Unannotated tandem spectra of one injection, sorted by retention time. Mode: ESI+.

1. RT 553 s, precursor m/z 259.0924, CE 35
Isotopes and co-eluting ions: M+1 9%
  130.0062/10000

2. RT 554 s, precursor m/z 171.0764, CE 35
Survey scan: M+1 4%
  72.0346/1644
  89.0723/10000
  124.9490/317
  127.1710/305
  139.1554/390
  153.0945/2008

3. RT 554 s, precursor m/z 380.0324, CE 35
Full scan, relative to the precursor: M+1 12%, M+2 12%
  311.9377/10000

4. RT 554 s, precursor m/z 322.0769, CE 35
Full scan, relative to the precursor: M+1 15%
  130.0366/10000
  193.0213/366

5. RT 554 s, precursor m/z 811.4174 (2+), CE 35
  666.1586/1101
  666.9304/560
  679.8306/914
  680.4921/4990
  722.8207/1272
  736.8439/10000
  737.5259/2505
  788.4682/2262
  793.7609/1329
  1066.4803/646
  1164.5154/872
  1165.5237/1675
  1166.5322/557
  1222.5581/742

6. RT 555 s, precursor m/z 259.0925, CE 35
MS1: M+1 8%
  130.0625/10000

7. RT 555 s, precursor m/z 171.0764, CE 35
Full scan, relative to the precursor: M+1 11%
  72.1002/8530
  85.0499/1022
  107.1250/1862
  112.1510/393
  113.0728/1010
  127.1162/2257
  129.1164/4666
  135.1559/1063
  139.0812/2234
  144.8634/441
  153.1225/10000
  154.0979/1775
  161.1011/1572

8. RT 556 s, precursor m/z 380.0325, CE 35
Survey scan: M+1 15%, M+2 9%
  311.9468/10000

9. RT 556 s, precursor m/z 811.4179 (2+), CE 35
  666.1790/972
  680.2230/4749
  681.0154/1282
  722.9529/1013
  728.0479/587
  736.3139/1219
  737.0387/10000
  788.4866/1913
  794.0594/853
  1066.4448/580
  1164.4841/909
  1165.4639/1584
  1166.4871/567
  1222.4578/858

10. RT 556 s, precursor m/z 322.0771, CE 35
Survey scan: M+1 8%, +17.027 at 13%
  130.0724/10000
  193.1368/390

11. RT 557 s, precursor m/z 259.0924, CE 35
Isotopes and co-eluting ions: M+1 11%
  130.0284/10000

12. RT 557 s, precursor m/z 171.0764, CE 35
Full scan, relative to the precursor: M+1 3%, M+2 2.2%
  85.1087/306
  99.1196/1087
  118.8797/1534
  126.8788/399
  139.1051/3584
  153.0924/10000
  165.0953/483

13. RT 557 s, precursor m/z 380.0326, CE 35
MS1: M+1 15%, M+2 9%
  311.9427/10000

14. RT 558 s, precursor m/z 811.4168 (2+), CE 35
  666.2572/1355
  680.3807/6997
  681.3287/444
  722.8019/1600
  727.9182/710
  736.7733/10000
  737.4579/3813
  788.4815/2520
  793.6227/1382
  1066.4570/889
  1164.5413/812
  1165.5067/1721
  1166.4465/636
  1222.6064/662

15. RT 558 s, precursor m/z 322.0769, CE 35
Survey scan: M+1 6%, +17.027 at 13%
  130.0919/10000
  176.1021/430
  193.1342/868

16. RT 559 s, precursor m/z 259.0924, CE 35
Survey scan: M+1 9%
  130.0651/10000

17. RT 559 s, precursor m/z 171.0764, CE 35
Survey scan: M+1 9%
  89.0756/10000
  127.0872/558
  153.0383/1512

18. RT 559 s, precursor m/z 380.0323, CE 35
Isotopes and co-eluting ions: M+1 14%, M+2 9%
  311.8851/10000

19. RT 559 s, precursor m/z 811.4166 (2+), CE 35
  666.2360/1599
  680.2671/5708
  680.9586/1544
  722.9391/1121
  727.9915/542
  736.7810/10000
  737.4551/3235
  788.4831/2250
  793.5910/1047
  1066.4519/646
  1164.4324/945
  1165.4863/1851
  1166.4382/707
  1222.5708/634

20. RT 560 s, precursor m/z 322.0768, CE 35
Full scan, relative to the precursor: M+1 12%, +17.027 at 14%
  130.0550/10000
  176.1222/435
  193.0411/629

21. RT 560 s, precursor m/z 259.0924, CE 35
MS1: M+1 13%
  130.0428/10000

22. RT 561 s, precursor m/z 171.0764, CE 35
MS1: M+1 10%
  73.0375/683
  85.9600/551
  109.0237/4929
  125.0492/4119
  126.9996/3262
  129.1068/2710
  130.0136/684
  134.8344/337
  139.1402/2610
  143.0962/4011
  149.9925/945
  153.1657/10000
  154.0828/448

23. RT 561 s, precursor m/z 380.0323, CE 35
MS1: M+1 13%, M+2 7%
  311.9008/10000

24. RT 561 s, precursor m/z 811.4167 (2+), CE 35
  666.1584/1240
  679.7668/1229
  680.4698/5557
  722.9773/1876
  736.7731/10000
  737.4871/2935
  788.3516/1869
  789.1138/1036
  793.4919/1365
  802.2194/636
  1066.4464/1121
  1164.4619/729
  1165.4468/2224
  1222.4775/747

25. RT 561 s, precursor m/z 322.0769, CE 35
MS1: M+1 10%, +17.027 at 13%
  130.0730/10000
  176.0517/482
  193.0695/763

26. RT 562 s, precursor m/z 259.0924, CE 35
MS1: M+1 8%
  130.0632/10000

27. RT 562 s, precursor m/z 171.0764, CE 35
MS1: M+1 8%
  72.0159/1141
  89.0959/10000
  99.1111/489
  109.0957/410
  110.9928/330
  126.8378/437
  143.1382/404
  153.0728/1610

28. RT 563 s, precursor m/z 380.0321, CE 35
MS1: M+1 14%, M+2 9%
  311.9927/10000

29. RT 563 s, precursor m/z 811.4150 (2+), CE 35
  666.1921/800
  680.2439/5259
  680.8884/1060
  722.9957/1550
  728.0869/551
  736.8248/10000
  737.5621/2457
  788.7795/2181
  794.0127/977
  1066.4890/913
  1164.5291/860
  1165.5579/2003
  1166.5482/537
  1222.5757/870

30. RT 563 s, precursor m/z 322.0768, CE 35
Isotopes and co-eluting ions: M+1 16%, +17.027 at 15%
  130.0367/10000
  176.0527/908
  193.0491/917

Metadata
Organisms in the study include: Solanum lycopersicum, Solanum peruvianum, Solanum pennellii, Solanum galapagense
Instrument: LTQ-FT (Thermo Fisher Scientific)
Sample: organism: Solanum lycopersicum; tissue: fruit; cultivar: Micro-Tom
Title: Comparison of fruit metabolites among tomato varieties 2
